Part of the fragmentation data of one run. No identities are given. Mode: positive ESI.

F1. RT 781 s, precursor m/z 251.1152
other peaks (up to 20%) | 81.097, 89.035, 94.964, 95.053, 96.015, 117.035, 118.031, 121.058, 146.032, 147.042, 147.077, 149.060, 178.056, 195.057
main peaks (over 20%) | 83.049, 95.013, 145.029, 177.055

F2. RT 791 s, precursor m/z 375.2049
main peaks (over 20%) | 68.052, 83.051, 95.050, 201.124, 215.107, 292.198, 292.292, 293.195, 302.181, 303.206, 318.184

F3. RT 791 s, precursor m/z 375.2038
other peaks (up to 20%) | 65.040, 137.108, 148.129, 175.073, 175.150, 189.155, 191.142, 193.165, 202.138, 209.135, 210.143, 219.144, 271.156, 292.204, 293.303, 297.223
main peaks (over 20%) | 67.051, 83.048, 95.047, 201.122, 293.185, 302.188, 315.198

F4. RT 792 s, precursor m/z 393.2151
other peaks (up to 20%) | 67.077, 95.050, 113.068, 119.089, 173.124, 174.100, 175.150, 191.138, 201.123, 213.117, 217.180, 219.147, 293.220, 297.174
main peaks (over 20%) | 376.259, 377.262

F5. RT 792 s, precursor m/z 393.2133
other peaks (up to 20%) | 81.067, 83.048, 105.063, 120.089, 133.104, 167.102, 173.130, 175.151, 192.145, 201.134, 202.118, 209.151, 209.179, 219.135, 220.160, 237.149, 245.151, 247.135, 251.164, 255.176, 292.200, 315.205, 377.263, 377.362
main peaks (over 20%) | 95.048, 191.141, 297.174, 376.258

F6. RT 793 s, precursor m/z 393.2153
other peaks (up to 20%) | 67.054, 83.046, 107.080, 119.088, 141.047, 159.132, 173.133, 192.144, 202.129, 209.148, 209.186, 219.203, 220.142, 237.147, 251.167, 256.222, 269.198, 298.171, 375.239
main peaks (over 20%) | 95.049, 133.102, 175.147, 191.141, 201.129, 219.140, 297.170, 376.259, 377.258

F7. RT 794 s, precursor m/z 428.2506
other peaks (up to 20%) | 114.097, 133.102, 173.130, 177.126, 193.155, 202.129, 231.139, 241.195, 251.167, 255.163, 279.160, 298.181, 316.193, 376.215
main peaks (over 20%) | 95.049, 95.086, 113.095, 119.083, 175.145, 191.144, 201.129, 219.140, 237.149, 269.190, 297.172, 315.198, 333.204, 375.215

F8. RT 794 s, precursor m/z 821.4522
other peaks (up to 20%) | 175.150, 193.162, 201.127, 205.158, 237.147, 265.145, 287.203, 297.254, 298.187, 299.172, 305.202, 310.168, 316.187, 323.174, 333.202, 334.203, 358.223, 394.236, 411.237, 411.290
main peaks (over 20%) | 113.095, 297.174, 309.166, 315.197, 357.205, 375.218, 376.222, 393.227

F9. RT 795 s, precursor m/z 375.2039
other peaks (up to 20%) | 67.055, 95.083, 96.051, 111.041, 113.094, 119.084, 133.104, 135.079, 161.131, 173.132, 175.148, 189.091, 192.146, 193.161, 202.131, 209.130, 241.121, 243.191, 269.194, 293.187, 297.185, 316.192, 333.205
main peaks (over 20%) | 83.049, 95.048, 191.142, 201.129, 315.194

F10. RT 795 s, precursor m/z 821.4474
other peaks (up to 20%) | 175.145, 193.158, 201.127, 203.142, 205.163, 231.134, 255.157, 255.194, 265.142, 287.193, 297.306, 298.175, 323.181, 334.211, 357.210, 358.223, 373.249, 377.224, 394.236, 411.230
main peaks (over 20%) | 113.095, 297.170, 309.172, 315.193, 333.202, 375.218, 376.224, 393.228

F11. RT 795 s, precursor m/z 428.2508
other peaks (up to 20%) | 109.102, 121.101, 161.132, 177.127, 203.148, 209.151, 251.172, 298.166, 316.199, 333.212, 376.217
main peaks (over 20%) | 95.048, 95.087, 113.095, 119.084, 133.101, 175.145, 191.143, 201.126, 202.134, 219.138, 231.135, 237.150, 255.157, 269.189, 297.176, 315.197, 375.217

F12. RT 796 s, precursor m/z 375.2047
other peaks (up to 20%) | 65.038, 67.054, 84.052, 95.087, 96.051, 113.097, 119.084, 121.102, 133.099, 149.092, 159.112, 173.134, 175.147, 177.129, 193.149, 202.130, 203.141, 231.141, 233.152, 241.192, 297.182, 316.196
main peaks (over 20%) | 83.049, 95.049, 135.080, 191.142, 201.127, 315.197

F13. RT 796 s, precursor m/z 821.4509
other peaks (up to 20%) | 119.084, 175.155, 201.126, 203.143, 219.133, 233.152, 237.151, 245.184, 251.162, 255.156, 281.181, 298.178, 305.214, 309.168, 316.195, 323.190, 334.207, 357.203, 358.213, 394.230, 411.244
main peaks (over 20%) | 113.097, 297.175, 315.190, 333.206, 375.215, 376.218, 393.229

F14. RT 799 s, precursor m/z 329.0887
other peaks (up to 20%) | 91.050, 93.065, 150.031, 153.085, 154.022, 195.028, 200.078, 228.070, 256.066
main peaks (over 20%) | 149.024, 153.018, 199.077, 227.070, 255.065, 273.078

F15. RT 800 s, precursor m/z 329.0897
other peaks (up to 20%) | 91.055, 105.072, 119.093, 121.026, 121.107, 149.021, 150.022, 154.018, 155.031, 167.033, 200.079, 228.074, 256.067, 274.074
main peaks (over 20%) | 153.018, 199.076, 227.070, 255.067, 273.074

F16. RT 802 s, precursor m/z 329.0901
other peaks (up to 20%) | 91.054, 149.025, 154.026, 167.034, 200.079, 228.077, 256.069, 274.078
main peaks (over 20%) | 153.018, 199.075, 227.069, 255.064, 273.076

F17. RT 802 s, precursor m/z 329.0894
other peaks (up to 20%) | 91.055, 103.053, 150.025, 154.019, 200.078, 213.092, 228.079, 256.069, 259.282, 269.099, 274.076
main peaks (over 20%) | 149.024, 153.019, 199.076, 227.070, 255.064, 273.075

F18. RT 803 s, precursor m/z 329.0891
other peaks (up to 20%) | 131.046, 135.103, 149.154, 154.023, 200.079, 227.209, 228.073, 229.076, 256.067, 273.077, 274.078
main peaks (over 20%) | 149.023, 153.019, 199.076, 227.070, 255.065

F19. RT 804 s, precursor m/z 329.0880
other peaks (up to 20%) | 91.054, 121.099, 131.088, 154.023, 200.087, 228.077, 256.072, 274.083
main peaks (over 20%) | 149.021, 153.018, 199.074, 227.070, 255.067, 273.076

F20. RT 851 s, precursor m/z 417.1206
other peaks (up to 20%) | 103.056, 119.083, 132.049, 136.087, 283.055
main peaks (over 20%) | 131.049

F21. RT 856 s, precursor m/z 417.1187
other peaks (up to 20%) | 103.054, 132.052
main peaks (over 20%) | 131.049

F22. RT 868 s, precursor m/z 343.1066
other peaks (up to 20%) | 93.067, 131.053, 149.023, 154.018, 228.075, 256.059, 273.076
main peaks (over 20%) | 71.048, 153.019, 199.075, 227.071, 255.065

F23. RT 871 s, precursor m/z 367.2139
other peaks (up to 20%) | 81.067, 83.083, 91.050, 92.070, 95.086, 102.060, 103.053, 107.087, 117.067, 119.083, 121.103, 132.051, 135.115, 137.097, 146.110, 160.116, 161.129, 202.167, 269.122
main peaks (over 20%) | 93.071, 105.070, 109.101, 131.049, 133.100, 145.101, 159.119, 173.131, 201.163

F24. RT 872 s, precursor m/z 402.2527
other peaks (up to 20%) | 94.071, 95.087, 103.051, 105.074, 107.085, 119.085, 121.100, 132.055, 133.105, 135.072, 135.114, 138.098, 146.107, 149.062, 161.128, 173.128, 202.170, 219.220, 283.261, 349.206
main peaks (over 20%) | 83.086, 93.071, 109.101, 131.049, 137.097, 145.102, 159.115, 201.164

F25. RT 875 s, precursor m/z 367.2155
other peaks (up to 20%) | 81.073, 83.089, 91.054, 117.072, 121.101, 132.054, 135.117, 137.092, 146.103, 147.121, 160.118, 202.168, 219.170, 349.214
main peaks (over 20%) | 93.070, 95.086, 103.058, 105.069, 107.087, 109.102, 119.086, 131.048, 131.084, 133.100, 145.100, 159.116, 173.137, 201.162

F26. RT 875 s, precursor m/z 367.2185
other peaks (up to 20%) | 69.069, 81.073, 83.086, 95.085, 96.087, 103.063, 105.071, 107.089, 108.087, 119.087, 120.092, 121.101, 123.110, 132.050, 133.104, 137.098, 147.112, 161.123, 202.166, 332.361, 349.244
main peaks (over 20%) | 93.071, 109.100, 131.049, 145.101, 159.116, 173.134, 201.163

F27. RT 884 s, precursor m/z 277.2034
other peaks (up to 20%) | 69.071, 77.038, 80.053, 82.069, 83.087, 95.084, 97.096, 101.068, 105.080, 109.102, 119.081, 125.102, 133.100, 147.149, 149.131, 161.129, 163.143
main peaks (over 20%) | 67.054, 79.054, 81.069, 91.053, 93.069, 107.083, 121.101, 135.118

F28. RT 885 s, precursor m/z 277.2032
other peaks (up to 20%) | 67.053, 69.071, 71.045, 77.039, 83.046, 83.087, 91.055, 94.075, 95.088, 105.071, 109.103, 119.084, 133.098, 147.118, 171.117
main peaks (over 20%) | 79.053, 81.070, 93.070, 107.084, 121.102, 135.115

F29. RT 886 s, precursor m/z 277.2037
other peaks (up to 20%) | 67.055, 69.070, 69.090, 77.037, 80.059, 83.088, 91.054, 94.072, 105.070, 109.100, 131.096, 133.097, 135.159, 145.103, 147.116, 149.134, 161.125, 199.148, 259.281
main peaks (over 20%) | 79.053, 81.068, 93.070, 95.085, 107.084, 121.101, 135.117

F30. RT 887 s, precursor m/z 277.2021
other peaks (up to 20%) | 67.054, 69.069, 70.072, 71.056, 77.038, 91.103, 94.070, 97.100, 105.065, 108.083, 109.101, 119.086, 133.108, 135.114, 147.118, 149.127
main peaks (over 20%) | 79.054, 81.070, 91.055, 93.070, 95.084, 107.085, 121.102

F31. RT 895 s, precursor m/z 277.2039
other peaks (up to 20%) | 69.067, 77.039, 80.055, 81.946, 83.084, 91.054, 92.059, 94.075, 95.054, 95.088, 97.102, 105.066, 106.043, 109.098, 110.103, 133.103, 135.119, 145.099, 149.131
main peaks (over 20%) | 67.053, 79.054, 81.069, 93.069, 107.086, 121.102

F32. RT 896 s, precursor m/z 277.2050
other peaks (up to 20%) | 67.057, 77.040, 80.057, 82.077, 83.048, 83.082, 94.074, 96.090, 105.070, 109.100, 109.127, 117.073, 119.088, 121.104, 135.119, 147.127, 161.152
main peaks (over 20%) | 69.069, 79.054, 81.070, 91.055, 93.070, 95.086, 107.087

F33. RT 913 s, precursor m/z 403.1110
other peaks (up to 20%) | 103.052, 105.034, 132.051, 163.155
main peaks (over 20%) | 131.050

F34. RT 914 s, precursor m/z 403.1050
other peaks (up to 20%) | 103.053, 105.032, 132.053
main peaks (over 20%) | 131.049

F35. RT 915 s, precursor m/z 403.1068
other peaks (up to 20%) | 103.054, 105.032, 132.053
main peaks (over 20%) | 131.049

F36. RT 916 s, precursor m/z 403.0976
other peaks (up to 20%) | 77.038, 103.054, 132.053, 132.097
main peaks (over 20%) | 105.035, 131.049

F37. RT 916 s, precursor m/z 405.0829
other peaks (up to 20%) | 77.037, 96.907, 103.052, 103.090, 106.037, 107.996, 109.101
main peaks (over 20%) | 105.034, 131.049, 132.052

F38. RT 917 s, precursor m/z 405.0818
other peaks (up to 20%) | 103.057, 106.035, 132.057, 223.159
main peaks (over 20%) | 105.034, 131.050

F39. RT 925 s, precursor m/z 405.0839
other peaks (up to 20%) | 77.062, 95.053, 106.038, 131.053, 160.155
main peaks (over 20%) | 105.034

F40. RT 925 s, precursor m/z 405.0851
other peaks (up to 20%) | 77.037, 106.031, 193.143, 323.112, 328.225
main peaks (over 20%) | 105.034

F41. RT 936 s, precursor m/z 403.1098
other peaks (up to 20%) | 77.039, 103.054, 105.034, 132.052
main peaks (over 20%) | 131.050

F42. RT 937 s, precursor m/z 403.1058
other peaks (up to 20%) | 103.055, 105.035, 132.053
main peaks (over 20%) | 131.049

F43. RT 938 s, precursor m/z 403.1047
other peaks (up to 20%) | 103.053, 132.053
main peaks (over 20%) | 131.049

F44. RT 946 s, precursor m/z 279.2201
other peaks (up to 20%) | 69.070, 77.040, 79.054, 91.050, 93.069, 94.075, 96.089, 105.067, 107.084, 109.105, 117.088, 121.100, 123.112, 133.106, 137.131, 151.141, 163.150, 171.083
main peaks (over 20%) | 67.054, 81.068, 95.086

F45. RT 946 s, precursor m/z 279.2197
other peaks (up to 20%) | 65.037, 68.061, 69.070, 79.056, 82.073, 83.086, 85.062, 93.070, 96.087, 97.100, 105.066, 107.085, 109.101, 121.102, 126.122, 131.086, 133.097, 135.120, 137.130, 145.112, 149.096, 149.130, 159.116, 191.123, 221.016
main peaks (over 20%) | 67.053, 81.070, 95.084

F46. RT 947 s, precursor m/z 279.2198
other peaks (up to 20%) | 65.037, 68.054, 69.070, 71.045, 79.053, 82.077, 83.086, 93.070, 96.090, 107.087, 119.086, 121.099, 123.114, 131.079, 131.102, 135.120, 137.127, 145.102, 147.076, 147.117, 149.132, 159.111, 173.127, 181.136
main peaks (over 20%) | 67.054, 81.069, 95.086, 109.101

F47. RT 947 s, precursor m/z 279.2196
other peaks (up to 20%) | 65.037, 68.055, 69.069, 71.049, 79.053, 82.077, 91.056, 93.070, 96.090, 105.073, 107.086, 121.097, 131.085, 135.115, 137.128, 145.099, 159.118, 161.131, 173.130, 201.163
main peaks (over 20%) | 67.055, 81.070, 95.086, 109.101, 123.115

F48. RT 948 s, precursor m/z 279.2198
other peaks (up to 20%) | 68.063, 69.070, 71.046, 79.051, 82.072, 83.085, 85.061, 91.054, 93.070, 95.123, 96.092, 107.082, 121.101, 123.119, 135.076, 135.118, 137.134, 147.117, 149.134, 173.141, 223.103, 245.263
main peaks (over 20%) | 67.054, 81.069, 95.086, 109.102

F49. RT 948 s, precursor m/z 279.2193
other peaks (up to 20%) | 65.037, 68.059, 69.069, 79.054, 82.073, 83.084, 93.071, 96.089, 97.100, 105.066, 107.086, 109.063, 121.099, 123.117, 135.119, 137.131, 138.145, 145.096, 147.112, 151.148, 159.127, 167.153
main peaks (over 20%) | 67.054, 81.069, 95.085, 109.101

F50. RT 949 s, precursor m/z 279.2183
other peaks (up to 20%) | 69.072, 71.050, 79.052, 82.072, 83.059, 83.088, 85.063, 93.070, 96.089, 107.084, 110.104, 111.086, 117.068, 119.100, 121.108, 122.104, 123.119, 133.113, 135.122, 147.108, 149.136, 211.199, 238.744, 253.267
main peaks (over 20%) | 67.054, 81.069, 95.085, 109.101

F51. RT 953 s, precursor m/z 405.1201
other peaks (up to 20%) | 103.053, 227.073, 234.178, 273.100, 293.188
main peaks (over 20%) | 105.069, 131.048, 132.050

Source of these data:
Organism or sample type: Eremophila alternifolia
Instrument: micrOTOF-Q II
Sample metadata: material: leaf extract; setting: eremean; phylogenetic clade: ag
Study: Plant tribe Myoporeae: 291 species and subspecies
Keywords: Eremophila, Scrophulariaceae, Myoporeae, diterpenoid, serrulatane, viscidane
